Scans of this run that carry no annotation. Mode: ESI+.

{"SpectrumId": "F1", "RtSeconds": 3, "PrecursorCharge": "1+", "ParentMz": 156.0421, "Mz": [156.042, 133.974, 132.977, 132.958, 131.974, 130.063, 115.964, 114.967, 113.964, 108.958, 90.948, 74.097, 73.938, 72.938], "relInt": [999, 46, 47, 36, 360, 112, 151, 52, 637, 41, 179, 155, 45, 449]}

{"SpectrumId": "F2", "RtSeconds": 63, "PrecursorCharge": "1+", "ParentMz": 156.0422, "Mz": [156.042, 132.977, 132.959, 131.974, 130.063, 115.964, 114.965, 113.964, 108.959, 90.948, 74.938, 74.097, 73.938, 72.938], "relInt": [999, 32, 31, 288, 128, 129, 39, 463, 42, 131, 31, 156, 37, 405]}

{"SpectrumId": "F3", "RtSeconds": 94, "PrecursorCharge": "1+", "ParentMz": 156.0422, "Mz": [156.042, 133.975, 132.976, 131.975, 130.063, 115.964, 114.965, 113.964, 108.959, 90.949, 74.938, 74.097, 73.938, 72.938], "relInt": [999, 62, 51, 377, 125, 109, 56, 557, 40, 160, 37, 187, 38, 472]}

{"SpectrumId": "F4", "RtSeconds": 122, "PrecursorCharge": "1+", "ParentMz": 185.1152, "Mz": [185.115, 172.830, 163.115, 162.007, 143.998, 134.012, 114.999, 102.971, 95.017, 93.037, 84.960, 79.022, 58.066, 56.966], "relInt": [999, 53, 102, 153, 50, 50, 45, 83, 70, 67, 498, 98, 64, 40]}

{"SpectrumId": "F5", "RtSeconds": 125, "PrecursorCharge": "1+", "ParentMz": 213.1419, "Mz": [213.142, 197.111, 196.135, 195.131, 179.100, 149.941, 147.022, 145.043, 131.930, 131.028, 129.048, 92.993, 88.076, 69.046], "relInt": [999, 79, 26, 193, 59, 41, 29, 372, 16, 66, 270, 13, 15, 15]}

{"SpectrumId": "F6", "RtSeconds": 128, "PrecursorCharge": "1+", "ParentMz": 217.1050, "Mz": [217.104, 212.952, 157.026, 156.119, 80.949, 70.066, 54.023], "relInt": [999, 121, 208, 86, 178, 201, 78]}

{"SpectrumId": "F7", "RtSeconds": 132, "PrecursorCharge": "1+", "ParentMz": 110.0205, "Mz": [97.010, 96.010, 88.005, 87.005, 86.007, 77.999, 72.938, 67.055], "relInt": [58, 191, 48, 999, 37, 54, 44, 52]}

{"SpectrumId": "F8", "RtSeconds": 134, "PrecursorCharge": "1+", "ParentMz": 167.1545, "Mz": [167.155, 149.023, 143.997, 135.970, 126.973, 120.981, 117.960, 102.971, 84.960], "relInt": [389, 43, 58, 31, 32, 109, 36, 243, 999]}

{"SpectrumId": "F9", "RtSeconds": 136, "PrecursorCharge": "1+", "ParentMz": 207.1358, "Mz": [207.136, 184.003, 165.114, 149.060, 143.997, 133.975, 115.964, 104.928, 101.040, 84.960, 58.952], "relInt": [999, 61, 71, 49, 125, 197, 359, 48, 43, 148, 37]}

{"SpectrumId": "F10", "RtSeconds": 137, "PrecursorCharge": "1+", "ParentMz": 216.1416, "Mz": [216.142, 176.147, 157.027, 151.938, 133.928, 122.063, 92.053, 81.959, 80.948], "relInt": [999, 143, 86, 245, 78, 50, 94, 42, 74]}

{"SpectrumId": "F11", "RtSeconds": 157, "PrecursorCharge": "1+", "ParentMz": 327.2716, "Mz": [327.275, 95.016, 94.932, 77.006], "relInt": [119, 999, 66, 104]}

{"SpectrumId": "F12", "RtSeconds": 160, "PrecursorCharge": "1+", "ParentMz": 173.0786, "Mz": [173.079, 167.951, 149.941, 131.930, 128.143, 100.113, 90.904], "relInt": [999, 51, 337, 107, 45, 67, 123]}

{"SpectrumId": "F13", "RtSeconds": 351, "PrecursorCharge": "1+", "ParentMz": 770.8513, "Mz": [422.373, 362.927, 226.952, 162.152, 158.964, 151.174, 90.977], "relInt": [51, 115, 999, 51, 591, 41, 560]}

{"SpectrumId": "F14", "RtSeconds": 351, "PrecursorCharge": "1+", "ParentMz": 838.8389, "Mz": [717.579, 430.912, 362.927, 323.258, 226.951, 158.964, 136.036, 127.005, 99.097, 90.977], "relInt": [63, 83, 77, 53, 999, 612, 51, 49, 51, 364]}

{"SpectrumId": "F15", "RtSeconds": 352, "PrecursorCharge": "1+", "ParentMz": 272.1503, "Mz": [272.149, 254.248, 254.139, 231.144, 231.124, 230.140, 214.117, 189.114, 172.088, 150.103, 149.071, 148.087, 125.091, 124.087], "relInt": [999, 102, 38, 56, 222, 612, 37, 137, 41, 61, 65, 251, 40, 246]}

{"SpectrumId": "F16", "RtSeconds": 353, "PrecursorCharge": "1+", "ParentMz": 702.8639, "Mz": [540.987, 532.381, 521.678, 398.683, 362.927, 339.294, 301.307, 226.952, 210.825, 158.964, 136.041, 105.145, 90.977, 90.879], "relInt": [71, 75, 76, 73, 105, 67, 70, 999, 63, 557, 62, 57, 434, 58]}

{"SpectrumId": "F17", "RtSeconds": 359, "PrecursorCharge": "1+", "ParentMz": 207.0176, "Mz": [184.002, 165.991, 165.114, 156.991, 148.087, 133.975, 116.973, 115.964], "relInt": [153, 79, 43, 58, 31, 461, 45, 999]}

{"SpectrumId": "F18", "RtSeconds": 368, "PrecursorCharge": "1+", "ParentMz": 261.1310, "Mz": [261.131, 256.887, 238.875, 228.890, 226.895, 182.888, 94.914], "relInt": [999, 258, 88, 93, 61, 54, 50]}

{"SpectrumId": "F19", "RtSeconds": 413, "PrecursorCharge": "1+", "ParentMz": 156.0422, "Mz": [156.042, 133.975, 132.976, 131.974, 130.063, 115.965, 114.965, 113.964, 108.959, 90.948, 74.938, 74.097, 73.938, 72.938], "relInt": [988, 103, 69, 546, 134, 200, 112, 999, 92, 262, 55, 186, 67, 731]}

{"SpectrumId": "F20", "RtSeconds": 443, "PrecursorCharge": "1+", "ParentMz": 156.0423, "Mz": [156.042, 133.975, 132.976, 131.975, 130.063, 115.964, 114.966, 113.964, 108.959, 90.948, 74.938, 74.097, 73.938, 72.938], "relInt": [999, 62, 49, 394, 118, 106, 75, 577, 54, 153, 66, 129, 31, 405]}

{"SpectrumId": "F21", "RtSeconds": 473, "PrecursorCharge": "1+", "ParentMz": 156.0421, "Mz": [156.042, 133.975, 132.977, 131.974, 130.063, 115.965, 114.966, 113.964, 108.958, 96.969, 90.948, 74.938, 74.097, 72.938], "relInt": [999, 53, 36, 382, 85, 158, 51, 655, 36, 41, 145, 60, 160, 501]}

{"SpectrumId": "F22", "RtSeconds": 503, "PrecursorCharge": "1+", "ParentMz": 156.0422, "Mz": [156.042, 142.863, 133.975, 132.978, 131.974, 130.063, 115.964, 114.965, 113.964, 90.948, 74.938, 74.097, 73.104, 72.938], "relInt": [999, 23, 56, 48, 292, 135, 104, 39, 454, 158, 44, 156, 22, 381]}

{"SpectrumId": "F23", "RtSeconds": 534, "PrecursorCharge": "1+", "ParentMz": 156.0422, "Mz": [156.042, 133.974, 132.975, 131.974, 130.063, 115.964, 114.967, 113.964, 108.959, 90.948, 74.938, 74.097, 73.938, 72.938], "relInt": [999, 45, 65, 333, 112, 86, 34, 631, 37, 159, 47, 168, 38, 353]}

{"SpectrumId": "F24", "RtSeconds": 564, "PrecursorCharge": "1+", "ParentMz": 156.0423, "Mz": [156.042, 133.975, 132.977, 131.974, 130.063, 115.964, 114.965, 113.964, 108.959, 90.948, 74.938, 74.097, 73.938, 72.938], "relInt": [999, 52, 46, 385, 112, 140, 85, 557, 86, 196, 47, 129, 29, 441]}

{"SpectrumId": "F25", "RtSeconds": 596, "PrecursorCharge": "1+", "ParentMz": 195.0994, "Mz": [195.100, 143.042, 136.047, 135.044, 131.974, 125.881, 116.968, 113.964, 86.869, 85.920, 84.960, 72.938, 64.021, 58.066], "relInt": [319, 38, 194, 999, 347, 41, 56, 427, 50, 41, 70, 68, 38, 347]}

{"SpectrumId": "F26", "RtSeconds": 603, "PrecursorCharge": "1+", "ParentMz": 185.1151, "Mz": [185.115, 163.116, 102.971, 93.037, 90.029, 84.960, 79.022, 59.050, 58.066], "relInt": [999, 118, 92, 53, 49, 461, 100, 45, 46]}

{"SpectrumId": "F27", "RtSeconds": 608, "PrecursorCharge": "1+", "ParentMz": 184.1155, "Mz": [184.115, 179.110, 162.008, 161.099, 113.027, 95.017, 93.037, 84.960, 81.071, 81.001, 79.022, 77.006, 75.027, 61.011], "relInt": [72, 58, 60, 837, 84, 999, 347, 157, 556, 78, 380, 148, 58, 182]}

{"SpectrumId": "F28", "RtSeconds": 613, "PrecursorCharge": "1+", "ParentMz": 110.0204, "Mz": [96.010, 88.005, 87.005, 78.000, 72.938, 67.055], "relInt": [171, 33, 999, 47, 41, 45]}

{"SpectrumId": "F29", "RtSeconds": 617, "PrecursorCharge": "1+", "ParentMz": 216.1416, "Mz": [216.142, 176.147, 169.950, 151.938, 133.927, 133.065, 125.910, 123.024, 96.945, 92.053, 80.949, 74.062], "relInt": [999, 155, 43, 117, 50, 34, 38, 37, 34, 158, 78, 29]}

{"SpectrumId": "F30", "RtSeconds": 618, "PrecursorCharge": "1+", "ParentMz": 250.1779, "Mz": [250.178, 177.835, 156.031, 115.023], "relInt": [999, 67, 81, 69]}

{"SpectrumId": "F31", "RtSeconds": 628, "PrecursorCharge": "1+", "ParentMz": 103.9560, "Mz": [95.050, 62.930, 58.066], "relInt": [40, 999, 244]}

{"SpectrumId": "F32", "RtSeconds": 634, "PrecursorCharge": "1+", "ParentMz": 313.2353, "Mz": [313.235, 71.087, 65.956], "relInt": [999, 47, 39]}

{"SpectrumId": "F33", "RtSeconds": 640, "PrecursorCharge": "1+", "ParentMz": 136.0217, "Mz": [136.022, 128.951, 123.853, 109.076, 107.086, 93.070, 81.071, 79.055, 54.035], "relInt": [999, 36, 22, 43, 46, 30, 23, 21, 26]}

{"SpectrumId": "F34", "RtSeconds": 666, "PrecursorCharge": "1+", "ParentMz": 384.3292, "Mz": [384.329, 225.783, 168.926, 92.053], "relInt": [999, 64, 54, 132]}

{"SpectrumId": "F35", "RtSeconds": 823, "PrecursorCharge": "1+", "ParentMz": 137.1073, "Mz": [137.107, 56.050], "relInt": [999, 42]}

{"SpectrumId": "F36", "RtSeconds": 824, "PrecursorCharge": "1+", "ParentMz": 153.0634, "Mz": [153.064, 135.091, 110.072, 60.909], "relInt": [999, 535, 939, 321]}

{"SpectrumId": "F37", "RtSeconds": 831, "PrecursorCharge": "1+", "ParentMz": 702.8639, "Mz": [362.926, 294.940, 276.050, 226.951, 158.964, 90.977], "relInt": [165, 40, 34, 999, 577, 503]}

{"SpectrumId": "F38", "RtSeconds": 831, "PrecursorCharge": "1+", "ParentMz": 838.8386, "Mz": [430.913, 362.926, 226.951, 158.964, 128.101, 90.977], "relInt": [78, 184, 999, 508, 51, 444]}

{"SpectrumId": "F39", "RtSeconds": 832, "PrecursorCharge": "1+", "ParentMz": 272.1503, "Mz": [272.149, 254.248, 254.139, 231.143, 231.124, 230.140, 190.098, 189.113, 172.087, 149.090, 149.072, 148.087, 124.087, 96.068], "relInt": [999, 104, 70, 62, 229, 686, 53, 155, 46, 49, 43, 257, 234, 32]}

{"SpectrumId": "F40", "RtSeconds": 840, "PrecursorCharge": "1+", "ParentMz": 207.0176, "Mz": [184.002, 165.991, 165.113, 156.991, 133.975, 116.972, 115.964], "relInt": [151, 67, 32, 48, 446, 47, 999]}

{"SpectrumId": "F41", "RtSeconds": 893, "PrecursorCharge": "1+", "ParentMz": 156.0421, "Mz": [156.042, 133.975, 132.977, 131.974, 130.063, 115.964, 114.966, 113.964, 108.959, 90.948, 74.938, 74.097, 73.938, 72.938], "relInt": [939, 83, 83, 662, 137, 204, 97, 999, 59, 286, 61, 135, 82, 686]}

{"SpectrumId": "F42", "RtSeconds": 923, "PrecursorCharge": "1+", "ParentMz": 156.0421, "Mz": [156.042, 133.974, 132.977, 131.974, 130.063, 115.965, 114.966, 113.964, 108.959, 90.948, 74.938, 74.097, 73.938, 72.938], "relInt": [999, 73, 71, 461, 103, 150, 81, 690, 68, 198, 37, 166, 33, 552]}

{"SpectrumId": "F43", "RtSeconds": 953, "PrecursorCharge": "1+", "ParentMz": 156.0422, "Mz": [156.042, 133.975, 132.976, 131.974, 130.063, 115.964, 114.966, 113.964, 108.959, 90.948, 74.938, 74.097, 73.938, 72.938], "relInt": [999, 49, 34, 406, 117, 158, 37, 617, 41, 188, 46, 147, 41, 444]}

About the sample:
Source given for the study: Rattus norvegicus
Mass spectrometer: Q Exactive
Study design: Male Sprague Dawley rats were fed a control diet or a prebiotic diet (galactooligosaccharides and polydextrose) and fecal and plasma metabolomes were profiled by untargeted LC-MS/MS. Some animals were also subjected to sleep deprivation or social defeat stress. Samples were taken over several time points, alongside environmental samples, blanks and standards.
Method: wash method
Project: ONR Primary - Stool and Plasma
